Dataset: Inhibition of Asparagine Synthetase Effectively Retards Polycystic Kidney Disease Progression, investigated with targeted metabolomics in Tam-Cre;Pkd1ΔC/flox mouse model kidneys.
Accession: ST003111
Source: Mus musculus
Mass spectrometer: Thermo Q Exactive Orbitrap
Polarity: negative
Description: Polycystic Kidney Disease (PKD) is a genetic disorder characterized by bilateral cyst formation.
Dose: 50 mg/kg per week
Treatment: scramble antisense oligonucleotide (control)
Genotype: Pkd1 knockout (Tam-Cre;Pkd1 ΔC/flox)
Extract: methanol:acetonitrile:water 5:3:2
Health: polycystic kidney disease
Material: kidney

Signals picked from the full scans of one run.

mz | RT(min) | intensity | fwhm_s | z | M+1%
82.030 | 1.74 | 7.5e4 | 55 | - | -
113.024 | 1.74 | 7.5e4 | 8 | - | -
492.773 | 1.74 | 7.3e4 | 1 | - | -
163.953 | 1.74 | 6.5e4 | 51 | - | -
107.025 | 1.74 | 6.2e4 | 11 | - | -
177.968 | 1.75 | 2.1e5 | 7 | - | -
201.026 | 1.75 | 1.6e5 | 19 | 1 | 16
99.020 | 1.75 | 1.4e5 | 17 | - | -
459.600 | 1.75 | 1.3e5 | 1 | - | -
65.015 | 1.75 | 1.1e5 | 5 | - | -
92.025 | 1.75 | 1.0e5 | 24 | - | -
91.030 | 1.75 | 7.0e4 | 6 | - | -
404.193 | 1.75 | 4.8e5 | 1 | 1 | 21
106.041 | 1.75 | 2.8e5 | 4 | 1 | 4
187.010 | 1.75 | 2.1e5 | 5 | - | -
86.025 | 1.75 | 1.8e5 | 9 | - | -
421.183 | 1.75 | 1.1e5 | 1 | - | -
160.939 | 1.75 | 8.7e4 | 55 | - | -
247.119 | 1.75 | 7.9e4 | 1 | - | -
124.052 | 1.75 | 7.9e4 | 6 | - | -
110.036 | 1.75 | 6.7e4 | 7 | - | -
199.997 | 1.75 | 3.9e5 | 1 | - | -
74.025 | 1.75 | 2.8e5 | 13 | - | -
217.003 | 1.75 | 1.5e5 | 10 | - | -
214.108 | 1.75 | 6.4e4 | 2 | - | -
188.972 | 1.76 | 1.2e5 | 9 | - | -
271.070 | 1.76 | 1.0e5 | 1 | - | -
206.944 | 1.76 | 7.6e4 | 14 | - | -
174.059 | 1.76 | 7.6e4 | 1 | - | -
176.970 | 1.76 | 7.2e4 | 61 | - | -
212.002 | 1.76 | 7.1e5 | 1 | - | -
221.958 | 1.76 | 1.7e5 | 61 | - | -
392.101 | 1.76 | 1.3e5 | 2 | - | -
215.002 | 1.76 | 1.1e5 | 1 | - | -
201.113 | 1.76 | 8.8e4 | 2 | - | -
228.124 | 1.76 | 7.2e4 | 1 | - | -
447.093 | 1.77 | 4.2e5 | 1 | 1 | 23
294.084 | 1.77 | 9.4e4 | 1 | - | -
248.079 | 1.77 | 8.3e4 | 1 | - | -
238.913 | 1.77 | 8.1e4 | 3 | - | -
184.098 | 1.77 | 6.9e4 | 2 | - | -
206.082 | 1.77 | 6.6e4 | 1 | - | -
317.208 | 1.77 | 8.7e4 | 1 | - | -
176.950 | 1.77 | 6.3e4 | 19 | - | -
417.119 | 1.78 | 3.6e5 | 1 | - | -
261.134 | 1.78 | 2.1e5 | 1 | - | -
186.114 | 1.78 | 1.7e5 | 1 | - | -
315.193 | 1.78 | 9.4e4 | 1 | - | -
179.065 | 1.78 | 8.5e4 | 1 | - | -
268.155 | 1.78 | 7.9e4 | 1 | - | -
101.061 | 1.78 | 7.3e4 | 51 | - | -
207.012 | 1.78 | 3.0e5 | 1 | - | -
445.603 | 1.78 | 1.5e5 | 1 | - | -
171.048 | 1.78 | 1.1e5 | 2 | - | -
357.141 | 1.79 | 2.2e5 | 2 | 1 | 14
186.073 | 1.79 | 1.8e5 | 1 | - | -
157.087 | 1.79 | 1.7e5 | 6 | 1 | 9
320.150 | 1.79 | 9.0e4 | 1 | - | -
256.155 | 1.79 | 7.6e4 | 2 | - | -
168.989 | 1.79 | 6.4e5 | 1 | - | -
410.912 | 1.79 | 5.8e5 | 1 | - | -
371.157 | 1.79 | 4.6e5 | 2 | 1 | 19
424.928 | 1.79 | 4.0e5 | 1 | - | -
212.979 | 1.79 | 3.5e5 | 1 | - | -
363.018 | 1.79 | 2.7e5 | 1 | - | -
408.914 | 1.79 | 2.7e5 | 1 | - | -
412.910 | 1.79 | 2.2e5 | 1 | - | -
426.925 | 1.79 | 1.8e5 | 1 | - | -
159.103 | 1.79 | 1.6e5 | 1 | - | -
427.902 | 1.79 | 1.4e5 | 1 | - | -
296.045 | 1.79 | 1.1e5 | 1 | - | -
241.996 | 1.79 | 1.1e5 | 1 | - | -
242.140 | 1.79 | 1.0e5 | 2 | - | -
456.158 | 1.79 | 8.6e4 | 1 | - | -
398.885 | 1.79 | 7.8e4 | 1 | - | -
231.124 | 1.79 | 6.5e4 | 2 | - | -
296.082 | 1.79 | 5.6e5 | 1 | - | -
362.719 | 1.79 | 5.2e5 | 1 | - | -
360.721 | 1.79 | 5.0e5 | 1 | - | -
215.129 | 1.79 | 3.8e5 | 2 | - | -
385.172 | 1.79 | 3.7e5 | 2 | 1 | 16
351.018 | 1.79 | 2.7e5 | 1 | 1 | 16
134.047 | 1.79 | 2.6e5 | 1 | - | -
287.150 | 1.79 | 2.5e5 | 2 | 1 | 15
251.969 | 1.79 | 2.4e5 | 1 | - | -
459.618 | 1.79 | 2.1e5 | 1 | - | -
422.930 | 1.79 | 1.9e5 | 1 | - | -
358.723 | 1.79 | 1.9e5 | 1 | - | -
198.114 | 1.79 | 1.8e5 | 1 | - | -
252.967 | 1.79 | 1.7e5 | 1 | - | -
364.717 | 1.79 | 1.7e5 | 1 | - | -
337.039 | 1.79 | 1.6e5 | 2 | - | -
193.080 | 1.79 | 1.5e5 | 1 | - | -
400.883 | 1.79 | 1.5e5 | 1 | - | -
403.197 | 1.79 | 1.1e5 | 1 | - | -
402.881 | 1.79 | 9.8e4 | 1 | - | -
200.088 | 1.79 | 9.6e4 | 1 | - | -
213.041 | 1.79 | 6.9e4 | 1 | - | -
493.631 | 1.79 | 6.1e4 | 1 | - | -
399.188 | 1.80 | 1.7e5 | 2 | - | -
500.639 | 1.80 | 1.3e5 | 1 | - | -
200.129 | 1.80 | 1.0e5 | 1 | - | -
244.985 | 1.80 | 8.3e4 | 1 | - | -
275.150 | 1.80 | 7.5e4 | 3 | - | -
221.121 | 1.80 | 7.4e5 | 1 | - | -
214.145 | 1.80 | 5.8e5 | 1 | 1 | 10
236.096 | 1.80 | 4.1e5 | 1 | - | -
485.634 | 1.80 | 3.9e5 | 1 | 2 | 48
89.024 | 1.80 | 3.3e5 | 7 | - | -
244.155 | 1.80 | 3.1e5 | 1 | - | -
234.064 | 1.80 | 2.6e5 | 1 | - | -
227.129 | 1.80 | 2.5e5 | 2 | 1 | 15
381.124 | 1.80 | 2.5e5 | 1 | - | -
587.691 | 1.80 | 1.5e5 | 1 | - | -
588.700 | 1.80 | 1.3e5 | 1 | 2 | 53
589.708 | 1.80 | 1.3e5 | 1 | 2 | 47
307.130 | 1.80 | 1.0e5 | 1 | - | -
239.129 | 1.80 | 8.8e4 | 3 | - | -
273.134 | 1.80 | 8.7e4 | 4 | - | -
213.113 | 1.80 | 8.0e4 | 3 | - | -
165.056 | 1.80 | 7.6e4 | 2 | - | -
531.245 | 1.80 | 7.0e4 | 1 | - | -
514.284 | 1.81 | 4.0e5 | 2 | 1 | 32
247.072 | 1.81 | 2.6e5 | 1 | - | -
483.152 | 1.81 | 2.0e5 | 1 | - | -
415.197 | 1.81 | 1.5e5 | 1 | - | -
242.070 | 1.81 | 1.4e5 | 1 | - | -
269.139 | 1.81 | 1.3e5 | 2 | - | -
226.145 | 1.81 | 1.2e5 | 2 | - | -
202.091 | 1.81 | 1.1e5 | 1 | - | -
193.090 | 1.81 | 8.9e4 | 1 | - | -
276.128 | 1.81 | 8.5e4 | 1 | - | -
246.117 | 1.81 | 7.7e4 | 1 | - | -
285.134 | 1.81 | 7.6e4 | 3 | - | -
343.176 | 1.81 | 7.3e4 | 4 | - | -
256.101 | 1.81 | 6.1e4 | 2 | - | -
385.050 | 1.81 | 4.9e5 | 1 | - | -
192.021 | 1.81 | 2.8e5 | 1 | - | -
417.213 | 1.81 | 2.4e5 | 2 | - | -
149.061 | 1.81 | 2.2e5 | 2 | - | -
193.087 | 1.81 | 1.4e5 | 1 | - | -
257.139 | 1.81 | 1.4e5 | 3 | - | -
269.151 | 1.81 | 1.0e5 | 1 | - | -
283.166 | 1.81 | 7.3e4 | 1 | - | -
211.098 | 1.81 | 6.7e4 | 3 | - | -
122.025 | 1.81 | 6.1e4 | 14 | - | -
329.191 | 1.82 | 3.4e5 | 1 | - | -
522.743 | 1.82 | 3.4e5 | 1 | - | -
173.118 | 1.82 | 2.9e5 | 4 | - | -
519.149 | 1.82 | 2.6e5 | 1 | 1 | 28
281.143 | 1.82 | 2.0e5 | 1 | - | -
218.122 | 1.82 | 1.8e5 | 1 | - | -
499.649 | 1.82 | 1.1e5 | 1 | - | -
243.124 | 1.82 | 8.6e4 | 6 | - | -
283.155 | 1.82 | 8.6e4 | 3 | - | -
201.077 | 1.82 | 7.6e4 | 3 | - | -
319.004 | 1.82 | 6.6e4 | 1 | - | -
509.808 | 1.82 | 6.9e5 | 1 | - | -
442.817 | 1.82 | 4.2e5 | 1 | - | -
444.815 | 1.82 | 3.7e5 | 1 | - | -
524.741 | 1.82 | 3.7e5 | 1 | - | -
484.786 | 1.82 | 3.4e5 | 1 | - | -
221.067 | 1.82 | 3.4e5 | 1 | - | -
526.739 | 1.82 | 2.7e5 | 1 | - | -
115.076 | 1.82 | 2.7e5 | 2 | - | -
562.751 | 1.82 | 2.3e5 | 1 | - | -
542.742 | 1.82 | 2.2e5 | 1 | - | -
245.139 | 1.82 | 2.2e5 | 2 | - | -
544.740 | 1.82 | 2.1e5 | 1 | - | -
440.819 | 1.82 | 1.8e5 | 1 | - | -
380.051 | 1.82 | 1.7e5 | 4 | - | -
293.179 | 1.82 | 1.6e5 | 4 | - | -
157.069 | 1.82 | 1.6e5 | 4 | - | -
115.040 | 1.82 | 1.6e5 | 18 | - | -
268.983 | 1.82 | 1.5e5 | 1 | - | -
511.183 | 1.82 | 1.4e5 | 1 | - | -
446.813 | 1.82 | 1.4e5 | 1 | - | -
256.086 | 1.82 | 1.3e5 | 1 | - | -
312.973 | 1.82 | 1.3e5 | 1 | - | -
270.171 | 1.82 | 9.6e4 | 2 | - | -
564.748 | 1.82 | 9.1e4 | 1 | - | -
128.960 | 1.82 | 8.1e4 | 4 | - | -
556.810 | 1.82 | 7.8e4 | 1 | - | -
966.461 | 1.82 | 7.0e4 | 1 | - | -
259.119 | 1.82 | 6.2e4 | 7 | - | -
112.986 | 1.83 | 6.8e5 | 7 | - | -
175.080 | 1.83 | 3.1e5 | 4 | - | -
560.753 | 1.83 | 2.4e5 | 1 | - | -
298.156 | 1.83 | 2.4e5 | 2 | - | -
371.207 | 1.83 | 2.4e5 | 1 | - | -
279.127 | 1.83 | 1.8e5 | 2 | - | -
487.650 | 1.83 | 1.6e5 | 2 | 2 | 40
666.889 | 1.83 | 1.6e5 | 1 | - | -
262.096 | 1.83 | 1.4e5 | 2 | - | -
664.891 | 1.83 | 1.4e5 | 1 | - | -
401.218 | 1.83 | 1.2e5 | 2 | - | -
546.738 | 1.83 | 1.2e5 | 1 | - | -
235.137 | 1.83 | 1.1e5 | 1 | - | -
283.119 | 1.83 | 9.6e4 | 2 | - | -
558.755 | 1.83 | 9.1e4 | 1 | - | -
91.004 | 1.83 | 8.7e4 | 49 | - | -
239.095 | 1.83 | 7.5e4 | 4 | - | -
485.823 | 1.83 | 6.3e4 | 1 | - | -
247.137 | 1.83 | 6.1e4 | 3 | - | -
127.001 | 1.83 | 5.8e5 | 12 | - | -
301.166 | 1.83 | 4.6e5 | 1 | 1 | 15
500.657 | 1.83 | 4.4e5 | 1 | 2 | 39
365.034 | 1.83 | 2.4e5 | 2 | - | -
101.024 | 1.83 | 2.3e5 | 61 | - | -
241.144 | 1.83 | 2.1e5 | 2 | - | -
301.041 | 1.83 | 2.0e5 | 4 | - | -
269.085 | 1.83 | 1.1e5 | 1 | - | -
289.129 | 1.83 | 8.5e4 | 4 | - | -
285.171 | 1.83 | 6.7e4 | 6 | - | -
135.043 | 1.83 | 6.2e4 | 4 | - | -
142.975 | 1.83 | 6.1e4 | 7 | - | -
117.929 | 1.84 | 4.1e5 | 3 | - | -
537.665 | 1.84 | 3.1e5 | 1 | 2 | 59
335.060 | 1.84 | 2.6e5 | 1 | 1 | 17
93.001 | 1.84 | 1.4e5 | 6 | - | -
329.161 | 1.84 | 1.2e5 | 4 | - | -
185.082 | 1.84 | 1.1e5 | 8 | - | -
252.161 | 1.84 | 7.6e4 | 1 | - | -
103.040 | 1.84 | 7.1e4 | 5 | - | -
303.145 | 1.84 | 7.1e4 | 5 | - | -
329.124 | 1.84 | 7.1e4 | 4 | - | -
161.064 | 1.84 | 6.5e4 | 3 | - | -
524.657 | 1.84 | 6.3e4 | 2 | - | -
431.229 | 1.84 | 5.3e5 | 3 | 1 | 24
89.024 | 1.84 | 3.9e5 | 11 | - | -
346.169 | 1.84 | 2.0e5 | 1 | - | -
331.140 | 1.84 | 1.4e5 | 4 | - | -
272.187 | 1.84 | 1.3e5 | 1 | - | -
330.134 | 1.84 | 1.3e5 | 1 | - | -
661.276 | 1.84 | 1.0e5 | 1 | - | -
367.032 | 1.84 | 9.7e4 | 4 | - | -
363.018 | 1.84 | 9.7e4 | 1 | - | -
416.980 | 1.84 | 7.0e4 | 4 | - | -
71.014 | 1.84 | 6.9e4 | 55 | - | -
355.029 | 1.84 | 6.4e4 | 4 | - | -
362.970 | 1.84 | 5.5e5 | 1 | - | -
187.134 | 1.84 | 4.8e5 | 2 | 1 | 11
249.153 | 1.84 | 4.3e5 | 1 | 1 | 14
340.002 | 1.84 | 1.9e5 | 4 | - | -
353.032 | 1.84 | 1.7e5 | 4 | - | -
87.009 | 1.84 | 1.6e5 | 13 | - | -
317.124 | 1.84 | 1.4e5 | 3 | - | -
179.071 | 1.84 | 1.2e5 | 9 | - | -
271.119 | 1.84 | 1.1e5 | 3 | - | -
241.108 | 1.84 | 9.5e4 | 3 | - | -
172.106 | 1.84 | 9.1e4 | 4 | - | -
351.185 | 1.84 | 7.5e4 | 1 | - | -
223.101 | 1.84 | 7.4e4 | 4 | - | -
242.074 | 1.84 | 7.0e4 | 5 | - | -
318.980 | 1.85 | 4.9e5 | 1 | - | -
501.665 | 1.85 | 4.2e5 | 1 | 2 | 47
345.050 | 1.85 | 3.7e5 | 8 | - | -
300.043 | 1.85 | 2.7e5 | 4 | 1 | 15
149.061 | 1.85 | 2.1e5 | 2 | - | -
194.906 | 1.85 | 2.1e5 | 5 | - | -
363.060 | 1.85 | 1.9e5 | 4 | - | -
344.154 | 1.85 | 1.9e5 | 1 | - | -
257.176 | 1.85 | 1.6e5 | 2 | - | -
325.148 | 1.85 | 1.2e5 | 2 | - | -
345.156 | 1.85 | 8.7e4 | 8 | - | -
341.001 | 1.85 | 8.2e4 | 6 | - | -
313.148 | 1.85 | 7.7e4 | 2 | - | -
82.041 | 1.85 | 6.9e4 | 31 | - | -
303.073 | 1.85 | 6.8e4 | 5 | - | -
514.673 | 1.85 | 7.0e5 | 1 | 2 | 44
385.223 | 1.85 | 6.9e5 | 1 | 1 | 20
229.145 | 1.85 | 5.7e5 | 2 | 1 | 17
357.155 | 1.85 | 5.3e5 | 2 | 1 | 20
689.235 | 1.85 | 2.0e5 | 2 | 1 | 40
377.022 | 1.85 | 2.0e5 | 4 | - | -
517.138 | 1.85 | 1.4e5 | 1 | - | -
359.135 | 1.85 | 1.4e5 | 1 | - | -
333.111 | 1.85 | 1.4e5 | 1 | - | -
549.075 | 1.85 | 1.2e5 | 1 | - | -
307.065 | 1.85 | 1.2e5 | 5 | - | -
434.991 | 1.85 | 8.7e4 | 3 | - | -
377.076 | 1.85 | 6.6e4 | 4 | - | -
302.073 | 1.86 | 6.8e5 | 5 | 1 | 9
443.141 | 1.86 | 6.6e5 | 4 | 1 | 20
221.067 | 1.86 | 6.0e5 | 5 | 1 | 10
141.017 | 1.86 | 6.0e5 | 18 | - | -
300.098 | 1.86 | 5.7e5 | 5 | 1 | 21
313.129 | 1.86 | 2.2e5 | 2 | - | -
283.110 | 1.86 | 1.8e5 | 1 | - | -
426.968 | 1.86 | 1.5e5 | 1 | - | -
257.103 | 1.86 | 1.1e5 | 4 | - | -
321.211 | 1.86 | 1.1e5 | 3 | - | -
415.234 | 1.86 | 9.5e4 | 2 | - | -
387.202 | 1.86 | 9.3e4 | 8 | - | -
281.088 | 1.86 | 8.0e4 | 6 | - | -
373.150 | 1.86 | 7.8e4 | 3 | - | -
273.153 | 1.86 | 7.1e4 | 2 | - | -
267.073 | 1.86 | 3.1e5 | 5 | - | -
276.054 | 1.86 | 2.1e5 | 4 | - | -
317.161 | 1.86 | 1.3e5 | 4 | - | -
259.155 | 1.86 | 1.1e5 | 4 | - | -
333.156 | 1.86 | 9.5e4 | 4 | - | -
278.051 | 1.86 | 8.5e4 | 4 | - | -
321.081 | 1.86 | 7.8e4 | 4 | - | -
352.188 | 1.86 | 6.5e4 | 2 | - | -
329.109 | 1.86 | 6.2e4 | 4 | - | -
301.158 | 1.87 | 2.1e5 | 1 | - | -
321.155 | 1.87 | 8.6e4 | 3 | - | -
305.161 | 1.87 | 7.8e4 | 5 | - | -
315.137 | 1.87 | 7.4e4 | 1 | - | -
394.976 | 1.87 | 6.4e4 | 1 | - | -
222.067 | 1.87 | 6.3e4 | 5 | - | -
368.977 | 1.87 | 4.2e5 | 1 | - | -
327.164 | 1.87 | 1.7e5 | 2 | - | -
146.966 | 1.87 | 9.7e4 | 5 | - | -
330.175 | 1.87 | 9.1e4 | 1 | - | -
460.810 | 1.87 | 8.5e4 | 1 | - | -
458.812 | 1.87 | 7.9e4 | 1 | - | -
121.030 | 1.88 | 5.6e5 | 2 | - | -
237.117 | 1.88 | 1.3e5 | 1 | - | -
146.025 | 1.88 | 2.9e5 | 2 | - | -
485.682 | 1.88 | 2.0e5 | 1 | - | -
326.122 | 1.88 | 1.1e5 | 3 | - | -
315.145 | 1.88 | 1.1e5 | 4 | - | -
473.682 | 1.88 | 8.2e4 | 1 | - | -
230.122 | 1.88 | 7.8e4 | 2 | - | -
293.143 | 1.88 | 5.6e5 | 1 | - | -
305.032 | 1.88 | 2.0e5 | 5 | 1 | 21
307.195 | 1.88 | 1.7e5 | 2 | - | -
320.190 | 1.88 | 1.0e5 | 1 | - | -
261.026 | 1.88 | 8.7e4 | 6 | - | -
251.113 | 1.88 | 8.5e4 | 4 | - | -
240.160 | 1.88 | 7.1e4 | 2 | - | -
295.137 | 1.89 | 3.0e5 | 2 | 1 | 20
285.116 | 1.89 | 2.7e5 | 1 | - | -
135.045 | 1.89 | 1.8e5 | 3 | - | -
446.170 | 1.89 | 1.5e5 | 5 | - | -
343.158 | 1.89 | 1.2e5 | 2 | - | -
353.179 | 1.89 | 1.2e5 | 2 | - | -
299.113 | 1.89 | 9.6e4 | 2 | - | -
183.103 | 1.89 | 9.0e4 | 2 | - | -
392.211 | 1.89 | 8.1e4 | 2 | - | -
205.107 | 1.89 | 8.0e4 | 10 | - | -
265.130 | 1.89 | 6.4e4 | 1 | - | -
267.160 | 1.89 | 6.1e4 | 5 | - | -
275.169 | 1.89 | 4.7e5 | 2 | 1 | 17
341.179 | 1.89 | 1.6e5 | 2 | - | -
215.092 | 1.89 | 8.9e4 | 5 | - | -
347.171 | 1.89 | 6.1e4 | 10 | - | -
126.965 | 1.90 | 5.7e5 | 16 | - | -
160.936 | 1.90 | 4.7e5 | 15 | - | -
462.963 | 1.90 | 1.7e5 | 1 | - | -
201.113 | 1.90 | 1.7e5 | 2 | - | -
290.197 | 1.90 | 1.5e5 | 1 | - | -
159.939 | 1.90 | 1.3e5 | 11 | - | -
249.023 | 1.90 | 9.3e4 | 1 | - | -
304.213 | 1.90 | 8.9e4 | 1 | - | -
94.981 | 1.90 | 8.6e4 | 10 | - | -
263.169 | 1.90 | 8.5e4 | 3 | - | -
240.994 | 1.90 | 8.3e4 | 1 | - | -
255.010 | 1.90 | 7.3e4 | 2 | - | -
632.318 | 1.90 | 6.9e4 | 2 | - | -
436.283 | 1.90 | 3.5e5 | 3 | 1 | 25
185.118 | 1.90 | 3.5e5 | 7 | 1 | 15
182.989 | 1.90 | 2.5e5 | 5 | - | -
283.137 | 1.90 | 2.4e5 | 1 | - | -
153.092 | 1.90 | 1.6e5 | 1 | - | -
573.292 | 1.90 | 1.1e5 | 1 | - | -
113.061 | 1.90 | 9.2e4 | 4 | - | -
246.153 | 1.91 | 4.3e5 | 1 | - | -
187.134 | 1.91 | 3.3e5 | 2 | - | -
534.985 | 1.91 | 3.2e5 | 1 | - | -
482.262 | 1.91 | 2.0e5 | 1 | - | -
310.164 | 1.91 | 1.9e5 | 1 | - | -
506.989 | 1.91 | 1.7e5 | 1 | - | -
106.041 | 1.91 | 1.7e5 | 2 | - | -
225.062 | 1.91 | 1.6e5 | 2 | - | -
342.101 | 1.91 | 1.5e5 | 1 | - | -
403.234 | 1.91 | 1.1e5 | 2 | - | -
418.227 | 1.91 | 9.6e4 | 2 | - | -
357.174 | 1.91 | 9.1e4 | 1 | - | -
301.129 | 1.91 | 8.7e4 | 6 | - | -
355.195 | 1.91 | 8.6e4 | 4 | - | -
278.153 | 1.91 | 8.4e4 | 1 | - | -
237.098 | 1.91 | 5.7e5 | 9 | 1 | 11
161.100 | 1.91 | 4.4e5 | 7 | - | -
165.041 | 1.91 | 4.3e5 | 2 | - | -
661.366 | 1.91 | 2.8e5 | 2 | 1 | 39
520.368 | 1.91 | 2.3e5 | 1 | 1 | 30
555.376 | 1.91 | 2.3e5 | 1 | - | -
329.233 | 1.91 | 1.7e5 | 2 | - | -
470.261 | 1.91 | 8.9e4 | 4 | - | -
362.162 | 1.91 | 8.2e4 | 1 | - | -
211.046 | 1.91 | 7.2e4 | 1 | - | -
243.173 | 1.91 | 7.2e4 | 1 | - | -
213.056 | 1.91 | 7.0e4 | 2 | - | -
166.040 | 1.91 | 6.2e4 | 1 | - | -
289.184 | 1.92 | 5.1e5 | 2 | 1 | 25
345.172 | 1.92 | 4.2e5 | 1 | - | -
309.153 | 1.92 | 4.0e5 | 2 | 1 | 18
